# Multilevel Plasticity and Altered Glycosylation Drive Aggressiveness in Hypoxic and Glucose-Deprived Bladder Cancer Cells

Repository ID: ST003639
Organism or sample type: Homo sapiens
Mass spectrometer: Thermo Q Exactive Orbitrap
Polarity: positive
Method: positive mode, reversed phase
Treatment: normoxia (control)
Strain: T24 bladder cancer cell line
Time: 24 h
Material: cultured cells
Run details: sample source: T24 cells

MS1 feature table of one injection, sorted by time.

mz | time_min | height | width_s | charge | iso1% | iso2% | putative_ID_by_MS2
98.985 | 0.84 | 2.0e6 | 10 | - | - | - |
170.033 | 0.84 | 1.4e6 | 5 | - | - | - |
138.052 | 0.84 | 9.6e5 | 4 | - | - | - |
133.074 | 0.84 | 9.5e5 | 6 | - | - | - |
664.115 | 0.84 | 5.5e5 | 5 | - | - | - |
332.561 | 0.84 | 3.8e5 | 4 | - | - | - |
118.086 | 0.86 | 9.4e6 | 8 | 1 | 5 | - |
348.070 | 0.86 | 8.6e6 | 4 | 1 | 11 | - |
134.027 | 0.86 | 3.2e6 | 5 | - | - | - |
123.055 | 0.86 | 2.5e6 | 10 | 1 | 5 | - |
162.076 | 0.86 | 2.2e6 | 5 | - | - | - |
131.118 | 0.86 | 2.0e6 | 5 | - | - | - |
370.052 | 0.86 | 1.3e6 | 5 | - | - | - |
112.051 | 0.86 | 1.1e6 | 5 | - | - | - |
130.086 | 0.86 | 8.5e5 | 6 | - | - | - | C6H12NO2+
386.026 | 0.86 | 6.8e5 | 5 | - | - | - |
347.025 | 0.86 | 4.7e5 | 5 | - | - | - |
244.093 | 0.86 | 4.0e5 | 4 | - | - | - |
163.123 | 0.86 | 3.9e5 | 5 | - | - | - |
122.097 | 0.88 | 1.8e6 | 5 | - | - | - |
133.032 | 0.88 | 1.0e6 | 5 | - | - | - |
344.059 | 0.88 | 7.4e5 | 4 | - | - | - |
136.076 | 0.88 | 7.2e5 | 5 | - | - | - |
125.986 | 0.88 | 5.5e5 | 5 | - | - | - |
322.077 | 0.88 | 5.3e5 | 4 | - | - | - |
113.035 | 0.88 | 5.2e5 | 5 | - | - | - |
360.032 | 0.88 | 4.3e5 | 4 | - | - | - |
132.102 | 0.90 | 4.8e6 | 6 | 1 | 7 | - | C6H14NO2+
86.097 | 0.90 | 9.7e5 | 6 | - | - | - |
193.930 | 0.97 | 1.3e6 | 22 | - | - | - |
172.956 | 0.99 | 1.5e6 | 17 | - | - | - |
127.980 | 0.99 | 1.2e6 | 13 | - | - | - |
177.958 | 0.99 | 8.6e5 | 18 | - | - | - |
174.034 | 0.99 | 6.4e5 | 10 | - | - | - |
234.956 | 0.99 | 5.0e5 | 13 | - | - | - |
154.990 | 1.01 | 2.1e6 | 13 | 1 | 4 | 6 |
134.039 | 1.01 | 1.6e6 | 12 | - | - | - |
174.953 | 1.01 | 5.0e5 | 18 | - | - | - |
199.990 | 1.01 | 3.9e5 | 16 | - | - | - |
89.507 | 1.03 | 1.7e6 | 13 | - | - | - |
110.020 | 1.03 | 1.1e6 | 13 | - | - | - |
123.041 | 1.03 | 5.3e5 | 13 | 1 | 15 | - |
181.979 | 1.03 | 4.9e5 | 14 | - | - | - |
102.034 | 1.03 | 4.4e5 | 12 | - | - | - |
111.024 | 1.03 | 3.9e5 | 20 | - | - | - |
98.513 | 1.06 | 3.8e6 | 13 | - | - | - |
143.040 | 1.06 | 2.6e6 | 13 | 1 | 4 | - |
131.930 | 1.06 | 1.5e6 | 23 | - | - | - |
133.927 | 1.08 | 4.6e5 | 23 | - | - | - |
149.940 | 1.10 | 5.9e5 | 22 | - | - | - |
146.961 | 1.12 | 7.9e5 | 23 | - | - | - |
144.982 | 1.12 | 3.7e5 | 14 | - | - | - |
128.951 | 1.17 | 6.3e6 | 26 | 1 | 2 | - |
126.956 | 1.17 | 4.1e5 | 17 | - | - | - |
210.933 | 1.17 | 3.7e5 | 13 | - | - | - |
172.977 | 1.19 | 1.5e6 | 12 | - | - | - |
130.967 | 1.21 | 5.5e6 | 52 | 1 | 2 | - |
99.081 | 1.21 | 9.0e5 | 53 | 1 | 7 | - |
128.971 | 1.21 | 3.6e5 | 53 | - | - | - |
141.959 | 1.23 | 1.0e7 | 230 | 1 | 3 | 1 |
159.969 | 1.23 | 2.1e6 | 74 | - | - | - |
148.977 | 1.23 | 2.0e6 | 47 | - | - | - |
140.962 | 1.23 | 1.9e6 | 335 | - | - | - |
158.961 | 1.23 | 1.7e6 | 10 | - | - | - |
107.951 | 1.23 | 9.8e5 | 10 | - | - | - |
110.009 | 1.23 | 7.8e5 | 17 | 1 | 14 | 15 |
128.019 | 1.23 | 7.0e5 | 14 | - | - | - |
79.019 | 1.23 | 6.7e5 | 42 | - | - | - |
139.963 | 1.23 | 5.9e5 | 204 | - | - | - |
102.971 | 1.23 | 4.6e5 | 13 | - | - | - |
158.972 | 1.23 | 3.6e5 | 147 | - | - | - |
155.974 | 1.23 | 3.5e5 | 312 | - | - | - |
103.039 | 1.25 | 1.5e6 | 25 | 1 | 5 | - |
101.060 | 1.25 | 1.5e6 | 86 | 1 | 6 | - | C5H9O2+
119.086 | 1.25 | 1.5e6 | 401 | - | - | - |
73.066 | 1.25 | 1.3e6 | 85 | 1 | 6 | - |
133.086 | 1.25 | 7.7e5 | 86 | - | - | - |
139.112 | 1.25 | 6.7e5 | 441 | - | - | - |
163.112 | 1.25 | 4.5e5 | 411 | - | - | - |
125.961 | 1.25 | 3.6e5 | 10 | - | - | - |
162.076 | 1.27 | 1.1e6 | 4 | - | - | - |
121.065 | 1.27 | 9.9e5 | 135 | - | - | - |
109.102 | 1.27 | 9.4e5 | 350 | 1 | 11 | - |
161.096 | 1.27 | 4.9e5 | 429 | - | - | - |
160.133 | 1.27 | 4.3e5 | 5 | - | - | - |
308.091 | 1.29 | 4.3e7 | 5 | 1 | 11 | - |
123.056 | 1.29 | 2.4e7 | 5 | 1 | 6 | - |
182.081 | 1.29 | 8.3e6 | 4 | 1 | 10 | - | C9H12NO3+
348.070 | 1.29 | 6.5e6 | 5 | - | - | - |
159.028 | 1.29 | 4.4e6 | 8 | - | - | - |
204.123 | 1.29 | 3.4e6 | 5 | - | - | - | C9H18NO4+
136.076 | 1.29 | 2.9e6 | 5 | - | - | - |
165.055 | 1.29 | 2.4e6 | 4 | - | - | - |
175.002 | 1.29 | 2.3e6 | 5 | - | - | - |
130.050 | 1.29 | 2.0e6 | 5 | - | - | - |
174.992 | 1.29 | 1.5e6 | 5 | - | - | - |
174.034 | 1.29 | 1.3e6 | 8 | - | - | - |
136.062 | 1.29 | 1.2e6 | 5 | - | - | - |
112.051 | 1.29 | 1.2e6 | 6 | - | - | - |
185.985 | 1.29 | 9.9e5 | 6 | - | - | - |
133.008 | 1.29 | 9.6e5 | 6 | - | - | - |
113.035 | 1.29 | 9.0e5 | 5 | - | - | - |
206.048 | 1.29 | 8.0e5 | 4 | - | - | - |
70.013 | 1.29 | 7.8e5 | 49 | - | - | - |
318.119 | 1.29 | 7.1e5 | 6 | - | - | - |
119.050 | 1.29 | 5.8e5 | 6 | - | - | - |
147.044 | 1.29 | 5.6e5 | 6 | - | - | - |
151.018 | 1.29 | 5.3e5 | 6 | - | - | - |
137.003 | 1.29 | 4.6e5 | 4 | - | - | - |
156.077 | 1.29 | 4.2e5 | 5 | - | - | - |
275.009 | 1.29 | 3.6e5 | 5 | - | - | - |
156.024 | 1.29 | 3.5e5 | 6 | - | - | - |
322.077 | 1.32 | 1.0e6 | 6 | - | - | - |
132.102 | 1.45 | 2.9e7 | 8 | 1 | 7 | - | C6H14NO2+
86.097 | 1.45 | 5.1e6 | 12 | 1 | 5 | - |
268.104 | 1.47 | 8.5e6 | 6 | 1 | 10 | - |
307.044 | 1.47 | 8.0e5 | 6 | - | - | - |
269.088 | 1.47 | 8.0e5 | 5 | - | - | - |
291.070 | 1.47 | 6.7e5 | 5 | - | - | - |
284.099 | 1.47 | 4.7e5 | 5 | - | - | - |
159.065 | 1.49 | 6.3e5 | 397 | - | - | - |
130.008 | 1.60 | 9.5e5 | 199 | - | - | - |
180.088 | 1.64 | 4.3e5 | 8 | - | - | - |
201.008 | 1.64 | 3.8e5 | 73 | - | - | - |
158.003 | 1.66 | 5.4e5 | 181 | - | - | - |
120.024 | 1.69 | 6.2e6 | 178 | 1 | 2 | - |
164.074 | 1.69 | 5.6e5 | 5 | - | - | - |
250.093 | 1.71 | 1.1e6 | 5 | - | - | - |
120.081 | 1.73 | 3.7e7 | 5 | 1 | 9 | - |
166.086 | 1.73 | 3.7e7 | 4 | 1 | 10 | - | C9H12NO2+
103.055 | 1.73 | 1.8e6 | 4 | - | - | - |
263.070 | 1.73 | 7.7e5 | 5 | - | - | - |
131.049 | 1.73 | 7.2e5 | 4 | - | - | - |
149.060 | 1.73 | 5.2e5 | 5 | - | - | - |
107.050 | 1.73 | 3.4e5 | 6 | - | - | - |
209.092 | 1.75 | 9.3e5 | 5 | - | - | - | C10H12N2O3 [M+H]+
220.118 | 1.81 | 2.3e6 | 5 | - | - | - | C9H18NO5+
171.993 | 1.84 | 1.8e6 | 229 | 1 | 5 | - |
232.154 | 1.86 | 1.1e7 | 8 | 1 | 12 | - | CAR 4:0, C11H21NO4 [M+H]+
131.974 | 1.86 | 1.5e6 | 265 | - | - | - |
621.443 | 1.90 | 1.3e6 | 5 | - | - | - |
621.568 | 1.90 | 1.1e6 | 5 | - | - | - |
709.790 | 1.90 | 9.4e5 | 5 | - | - | - |
710.363 | 1.90 | 4.8e5 | 5 | - | - | - |
827.920 | 1.90 | 4.1e5 | 5 | 3 | 123 | - |
621.067 | 1.90 | 3.8e5 | 5 | - | - | - |
709.647 | 1.90 | 3.8e5 | 5 | - | - | - |
621.192 | 1.92 | 1.2e6 | 5 | 2 | 51 | - |
621.318 | 1.92 | 1.1e6 | 5 | - | - | - |
709.933 | 1.92 | 1.1e6 | 5 | - | - | - |
710.076 | 1.92 | 1.0e6 | 5 | - | - | - |
710.219 | 1.92 | 8.5e5 | 5 | - | - | - |
828.087 | 1.92 | 5.8e5 | 5 | 3 | 75 | - |
146.118 | 1.94 | 8.1e5 | 6 | - | - | - | C7H16NO2+
677.493 | 1.94 | 4.3e5 | 6 | - | - | - |
677.350 | 1.94 | 3.7e5 | 4 | - | - | - |
592.933 | 1.94 | 3.6e5 | 5 | - | - | - |
677.636 | 1.94 | 3.6e5 | 5 | - | - | - |
99.014 | 1.94 | 3.6e5 | 8 | - | - | - |
298.097 | 1.97 | 5.9e6 | 4 | 1 | 12 | - | C11H15N5O3S [M+H]+
136.062 | 1.97 | 6.6e5 | 6 | - | - | - |
200.047 | 1.99 | 1.2e8 | 4 | 1 | 10 | 32 |
154.042 | 1.99 | 3.2e7 | 4 | 1 | 8 | 31 | C8H9ClN+
188.071 | 1.99 | 4.8e6 | 5 | - | - | - |
84.081 | 1.99 | 4.5e6 | 450 | - | - | - |
205.097 | 1.99 | 4.1e6 | 5 | 1 | 13 | - | Tryptophan, C11H12N2O2 [M+H]+
118.065 | 1.99 | 2.3e6 | 6 | 1 | 8 | - | C8H8N+
119.073 | 1.99 | 1.0e6 | 5 | - | - | - |
141.010 | 1.99 | 5.4e5 | 4 | - | - | - |
299.972 | 1.99 | 4.2e5 | 5 | - | - | - |
618.073 | 1.99 | 4.2e5 | 5 | - | - | - |
283.999 | 1.99 | 4.1e5 | 5 | - | - | - |
706.081 | 1.99 | 3.7e5 | 5 | - | - | - |
617.822 | 1.99 | 3.5e5 | 5 | 2 | 92 | - |
167.107 | 2.03 | 6.1e5 | 24 | 1 | 11 | - |
102.014 | 2.07 | 3.5e6 | 206 | - | - | - |
155.107 | 2.09 | 4.6e5 | 28 | - | - | - |
174.185 | 2.11 | 1.2e6 | 10 | 1 | 9 | - |
180.102 | 2.11 | 5.7e5 | 5 | - | - | - |
89.507 | 2.14 | 3.3e6 | 41 | - | - | - |
316.212 | 2.14 | 3.4e5 | 5 | - | - | - |
110.522 | 2.16 | 3.6e5 | 9 | - | - | - |
246.170 | 2.18 | 4.2e7 | 8 | 1 | 13 | 1 |
130.159 | 2.18 | 4.7e6 | 20 | 1 | 9 | - |
198.001 | 2.22 | 3.5e5 | 201 | - | - | - |
183.102 | 2.26 | 1.1e6 | 20 | 1 | 9 | - |
122.097 | 2.31 | 4.8e6 | 27 | 1 | 8 | - |
219.113 | 2.35 | 4.7e5 | 5 | - | - | - |
214.063 | 2.37 | 7.5e5 | 4 | - | - | - |
109.023 | 2.39 | 3.6e5 | 11 | - | - | - |
180.065 | 2.41 | 6.2e5 | 4 | - | - | - |
170.118 | 2.52 | 4.4e6 | 5 | 1 | 10 | - | C9H16NO2+
142.123 | 2.52 | 1.9e6 | 10 | 1 | 9 | - |
188.128 | 2.52 | 9.5e5 | 4 | - | - | - |
240.180 | 2.52 | 7.4e5 | 6 | - | - | - |
125.096 | 2.52 | 6.7e5 | 10 | - | - | - |
283.074 | 2.52 | 5.9e5 | 5 | - | - | - |
109.023 | 2.52 | 4.1e5 | 9 | - | - | - |
124.112 | 2.54 | 7.9e5 | 5 | - | - | - |
107.086 | 2.54 | 6.1e5 | 13 | - | - | - |
153.091 | 2.54 | 5.4e5 | 19 | - | - | - |
123.117 | 2.56 | 8.6e5 | 10 | - | - | - |
113.966 | 2.58 | 4.3e5 | 5 | - | - | - |
109.023 | 2.60 | 4.3e5 | 5 | - | - | - |
325.222 | 2.62 | 3.7e5 | 8 | - | - | - |
164.143 | 2.62 | 3.5e5 | 419 | - | - | - |
81.521 | 2.69 | 2.9e6 | 68 | - | - | - |
211.133 | 2.71 | 5.2e5 | 18 | - | - | - |
270.042 | 2.71 | 3.9e5 | 5 | - | - | - |
123.041 | 2.75 | 2.4e6 | 59 | - | - | - |
116.107 | 2.79 | 6.6e5 | 18 | - | - | - |
235.190 | 2.79 | 4.2e5 | 5 | - | - | - |
194.115 | 2.79 | 3.4e5 | 8 | - | - | - |
89.507 | 2.83 | 3.8e6 | 36 | - | - | - |
165.091 | 2.86 | 2.2e6 | 9 | 1 | 12 | - | C10H13O2+
143.049 | 2.86 | 1.1e6 | 9 | - | - | - |
267.054 | 2.86 | 5.0e5 | 9 | - | - | - |
137.060 | 2.86 | 4.3e5 | 375 | - | - | - |
131.541 | 2.86 | 4.1e5 | 10 | - | - | - |
251.185 | 2.88 | 5.3e5 | 9 | - | - | - |
353.116 | 2.88 | 3.5e5 | 8 | - | - | - |
109.023 | 2.90 | 4.7e5 | 22 | - | - | - |
218.211 | 2.96 | 6.8e5 | 5 | - | - | - |
89.507 | 3.09 | 3.9e6 | 18 | - | - | - |
109.023 | 3.09 | 4.7e5 | 6 | - | - | - |
284.058 | 3.15 | 1.4e6 | 5 | - | - | - |
268.085 | 3.15 | 4.5e5 | 5 | - | - | - |
75.081 | 3.15 | 3.5e5 | 5 | - | - | - |
109.023 | 3.17 | 4.8e5 | 6 | - | - | - |
79.022 | 3.21 | 2.7e6 | 137 | - | - | - |
216.196 | 3.21 | 1.0e6 | 6 | - | - | - | C12H26NO2+
231.971 | 3.26 | 5.3e5 | 191 | - | - | - |
247.943 | 3.28 | 1.1e6 | 196 | 1 | 5 | - |
84.960 | 3.28 | 8.3e5 | 386 | - | - | - |
287.889 | 3.28 | 5.7e5 | 217 | - | - | - |
203.976 | 3.28 | 3.7e5 | 168 | - | - | - |
219.948 | 3.30 | 5.1e5 | 195 | - | - | - |
91.028 | 3.30 | 3.5e5 | 142 | - | - | - |
144.043 | 3.32 | 5.1e5 | 188 | - | - | - |
198.149 | 3.34 | 5.8e5 | 5 | - | - | - |
143.040 | 3.40 | 1.1e7 | 206 | - | - | - |
89.508 | 3.40 | 4.2e6 | 8 | - | - | - |
81.521 | 3.40 | 3.2e6 | 43 | - | - | - |
111.969 | 3.40 | 1.5e6 | 300 | - | - | - |
207.159 | 3.40 | 3.6e5 | 6 | - | - | - |
236.113 | 3.47 | 3.8e5 | 295 | - | - | - |
99.014 | 3.49 | 4.8e5 | 144 | - | - | - |
136.012 | 3.49 | 4.2e5 | 13 | - | - | - |
113.970 | 3.49 | 3.5e5 | 14 | - | - | - |
81.521 | 3.51 | 3.3e6 | 10 | - | - | - |
98.014 | 3.51 | 1.2e6 | 424 | - | - | - |
136.031 | 3.51 | 4.1e5 | 9 | - | - | - |
307.248 | 3.57 | 3.4e5 | 5 | - | - | - |
143.997 | 3.59 | 8.0e5 | 418 | - | - | - |
171.149 | 3.59 | 6.4e5 | 724 | 1 | 11 | - | C9H19N2O+
130.123 | 3.59 | 5.3e5 | 10 | - | - | - |
163.075 | 3.59 | 4.9e5 | 14 | - | - | - |
113.964 | 3.66 | 2.0e7 | 309 | 1 | 3 | - |
114.964 | 3.72 | 5.4e5 | 291 | - | - | - |
98.513 | 3.78 | 6.6e6 | 310 | - | - | - |
89.507 | 3.78 | 4.4e6 | 10 | - | - | - |
81.521 | 3.80 | 3.4e6 | 16 | - | - | - |
212.164 | 3.85 | 5.7e5 | 8 | - | - | - |
246.243 | 3.89 | 5.4e5 | 6 | - | - | - |
73.533 | 3.89 | 4.1e5 | 347 | - | - | - |
497.456 | 3.89 | 3.5e5 | 5 | - | - | - |
82.538 | 3.91 | 1.1e6 | 407 | - | - | - |
89.507 | 3.93 | 4.3e6 | 16 | - | - | - |
81.521 | 3.93 | 3.5e6 | 14 | - | - | - |
89.009 | 3.93 | 8.4e5 | 370 | - | - | - |
169.977 | 3.95 | 8.8e5 | 331 | - | - | - |
244.206 | 3.97 | 1.4e6 | 8 | 1 | 19 | - |
110.522 | 4.01 | 8.2e5 | 116 | - | - | - |
97.515 | 4.01 | 4.4e5 | 297 | - | - | - |
335.106 | 4.05 | 5.9e5 | 5 | - | - | - |
160.043 | 4.05 | 5.8e5 | 5 | - | - | - |
89.507 | 4.16 | 4.2e6 | 23 | - | - | - |
199.975 | 4.16 | 5.2e5 | 292 | - | - | - |
328.915 | 4.16 | 3.9e5 | 179 | - | - | - |
81.521 | 4.25 | 3.3e6 | 10 | - | - | - |
152.995 | 4.25 | 1.2e6 | 283 | - | - | - |
180.990 | 4.27 | 6.4e5 | 277 | - | - | - |
182.985 | 4.33 | 9.6e6 | 298 | - | - | - |
164.042 | 4.33 | 4.5e5 | 447 | - | - | - |
111.092 | 4.35 | 6.5e5 | 431 | - | - | - |
81.521 | 4.37 | 3.3e6 | 6 | - | - | - |
144.138 | 4.37 | 8.7e5 | 9 | - | - | - |
226.180 | 4.39 | 4.8e6 | 8 | 1 | 13 | - |
244.191 | 4.39 | 3.2e6 | 8 | 1 | 13 | - | C13H26NO3+
216.159 | 4.48 | 4.3e5 | 8 | - | - | - |
89.507 | 4.50 | 4.2e6 | 6 | - | - | - |
112.967 | 4.50 | 3.5e6 | 407 | 1 | 4 | - |
99.014 | 4.50 | 4.2e5 | 25 | - | - | - |
154.990 | 4.52 | 1.8e7 | 285 | - | - | - |
125.986 | 4.52 | 8.8e6 | 381 | - | - | - |
81.521 | 4.52 | 3.7e6 | 37 | - | - | - |
212.020 | 4.52 | 1.8e6 | 8 | 1 | 10 | 8 |
138.995 | 4.52 | 8.7e5 | 259 | - | - | - |
110.522 | 4.58 | 8.2e5 | 21 | - | - | - |
110.020 | 4.60 | 9.7e6 | 288 | - | - | - |
90.526 | 4.60 | 4.3e6 | 414 | - | - | - |
173.165 | 4.60 | 3.6e5 | 11 | - | - | - |
163.039 | 4.62 | 4.5e6 | 455 | - | - | - |
300.920 | 4.62 | 4.0e5 | 179 | - | - | - |
183.989 | 4.66 | 5.1e5 | 295 | - | - | - |
155.994 | 4.69 | 8.0e5 | 270 | 1 | 8 | - |
110.522 | 4.69 | 7.9e5 | 47 | - | - | - |
109.023 | 4.69 | 6.7e5 | 234 | - | - | - |
511.472 | 4.69 | 4.8e5 | 5 | 1 | 43 | - |
155.991 | 4.69 | 4.4e5 | 268 | 1 | 14 | - |
111.081 | 4.71 | 5.6e5 | 384 | - | - | - |
136.022 | 4.73 | 2.6e7 | 514 | - | - | - | C7H6NS+
150.037 | 4.73 | 2.5e6 | 554 | - | - | - | C8H8NS+
274.274 | 4.79 | 4.2e6 | 9 | 1 | 16 | - |
271.916 | 4.83 | 1.5e6 | 270 | - | - | - |
128.107 | 4.83 | 1.2e6 | 476 | - | - | - | C7H14NO+
318.300 | 4.85 | 1.3e6 | 8 | 1 | 20 | - |
230.248 | 4.85 | 7.9e5 | 9 | 1 | 16 | - |
88.076 | 4.90 | 3.8e5 | 358 | - | - | - |
74.061 | 4.92 | 5.4e5 | 342 | - | - | - |
99.014 | 4.96 | 4.1e5 | 40 | - | - | - |
89.507 | 5.04 | 4.2e6 | 32 | - | - | - |
81.521 | 5.04 | 3.6e6 | 14 | - | - | - |
82.014 | 5.04 | 5.3e5 | 385 | - | - | - |
112.979 | 5.04 | 5.1e5 | 352 | - | - | - |
124.041 | 5.09 | 4.6e5 | 367 | - | - | - |
79.022 | 5.13 | 3.2e6 | 129 | - | - | - |
158.154 | 5.15 | 1.2e6 | 10 | 1 | 11 | - |
145.035 | 5.15 | 1.1e6 | 220 | - | - | - |
192.138 | 5.21 | 5.3e6 | 9 | 1 | 13 | - | C12H18NO+
440.277 | 5.23 | 3.4e6 | 8 | 1 | 21 | - | LPC 12:0, C20H42NO7P [M+H]+
268.115 | 5.23 | 1.1e6 | 9 | - | - | - |
260.129 | 5.23 | 8.5e5 | 8 | - | - | - |
239.616 | 5.23 | 6.0e5 | 8 | - | - | - |
228.196 | 5.27 | 1.1e6 | 15 | 1 | 13 | - | C13H26NO2+
250.178 | 5.27 | 5.4e5 | 15 | - | - | - |
81.521 | 5.30 | 3.3e6 | 14 | - | - | - |
540.202 | 5.42 | 8.0e5 | 9 | 1 | 24 | - |
267.117 | 5.42 | 4.3e5 | 8 | - | - | - |
318.077 | 5.42 | 4.3e5 | 10 | 2 | 33 | - |
482.246 | 5.42 | 3.8e5 | 9 | - | - | - |
440.277 | 5.44 | 2.6e7 | 8 | 1 | 22 | 4 | LPC 12:0, C20H42NO7P [M+H]+
268.115 | 5.44 | 6.4e6 | 9 | 2 | 24 | - |
104.107 | 5.44 | 4.3e6 | 9 | 1 | 6 | - |
239.616 | 5.44 | 3.6e6 | 9 | 2 | 22 | - |
260.129 | 5.44 | 3.6e6 | 9 | 2 | 24 | - |
459.250 | 5.44 | 1.5e6 | 6 | 2 | 47 | - |
467.237 | 5.44 | 1.4e6 | 6 | 2 | 47 | - |
267.617 | 5.44 | 1.2e6 | 9 | - | - | - |
462.259 | 5.44 | 1.1e6 | 8 | 1 | 18 | - |
252.140 | 5.44 | 9.8e5 | 9 | 2 | 34 | - |
524.229 | 5.44 | 8.8e5 | 9 | 1 | 24 | - |
310.091 | 5.44 | 8.5e5 | 9 | 2 | 23 | - |
486.210 | 5.44 | 4.0e5 | 6 | 2 | 48 | - |
494.196 | 5.44 | 3.8e5 | 6 | 2 | 42 | - |
158.154 | 5.47 | 2.1e6 | 10 | 1 | 9 | - | C9H20NO+
172.170 | 5.59 | 6.6e5 | 9 | 1 | 12 | - |
99.014 | 5.59 | 3.5e5 | 14 | - | - | - |
497.456 | 5.59 | 3.5e5 | 14 | - | - | - |
249.206 | 5.64 | 3.4e6 | 10 | 1 | 14 | - | C13H29O4+
81.521 | 5.64 | 3.3e6 | 14 | - | - | - |
173.154 | 5.64 | 4.4e5 | 10 | - | - | - |
271.188 | 5.66 | 7.2e5 | 9 | 1 | 14 | - |
89.507 | 5.68 | 3.3e6 | 18 | - | - | - |
302.305 | 5.68 | 2.1e6 | 9 | 1 | 20 | - |
123.041 | 5.74 | 3.3e6 | 336 | - | - | - |
151.035 | 5.74 | 1.7e6 | 391 | - | - | - |
110.522 | 5.74 | 7.8e5 | 23 | - | - | - |
312.943 | 5.74 | 5.6e5 | 114 | - | - | - |
346.331 | 5.74 | 3.8e5 | 9 | 1 | 25 | - |
81.521 | 5.76 | 3.4e6 | 8 | - | - | - |
125.038 | 5.76 | 5.0e5 | 369 | - | - | - |
258.279 | 5.76 | 3.5e5 | 9 | - | - | - |
281.095 | 5.83 | 5.8e5 | 8 | - | - | - |
89.072 | 5.87 | 1.9e6 | 241 | - | - | - |
181.988 | 5.95 | 2.2e6 | 369 | - | - | - |
110.522 | 6.00 | 7.0e5 | 15 | - | - | - |
300.290 | 6.00 | 4.9e5 | 9 | 1 | 24 | - |
149.023 | 6.06 | 2.4e7 | 10 | 1 | 9 | 1 |
177.055 | 6.06 | 9.6e6 | 9 | 1 | 10 | - |
245.078 | 6.06 | 3.1e6 | 9 | 1 | 13 | - |
223.096 | 6.06 | 3.0e6 | 9 | 1 | 14 | - |
229.105 | 6.06 | 6.0e5 | 9 | 1 | 18 | - |
172.052 | 6.06 | 5.5e5 | 10 | 2 | 22 | - |
180.038 | 6.06 | 5.3e5 | 9 | 2 | 22 | - |
261.052 | 6.06 | 5.2e5 | 9 | 1 | 12 | - |
121.029 | 6.06 | 4.4e5 | 13 | - | - | - |
190.050 | 6.06 | 4.2e5 | 10 | - | - | - |
323.021 | 6.06 | 3.9e5 | 6 | - | - | - |
307.049 | 6.06 | 3.7e5 | 9 | - | - | - |
81.521 | 6.10 | 3.3e6 | 10 | - | - | - |
167.013 | 6.15 | 6.1e6 | 358 | - | - | - |
154.005 | 6.15 | 3.6e5 | 305 | - | - | - |
81.521 | 6.17 | 3.3e6 | 17 | - | - | - |
89.508 | 6.17 | 2.6e6 | 10 | - | - | - |
94.046 | 6.17 | 1.6e6 | 363 | - | - | - |
372.311 | 6.17 | 4.2e5 | 8 | 1 | 20 | - |
317.136 | 6.28 | 8.1e5 | 9 | 1 | 15 | - |
277.143 | 6.28 | 7.1e5 | 8 | 1 | 18 | - |
331.002 | 6.28 | 5.2e5 | 10 | - | - | - |
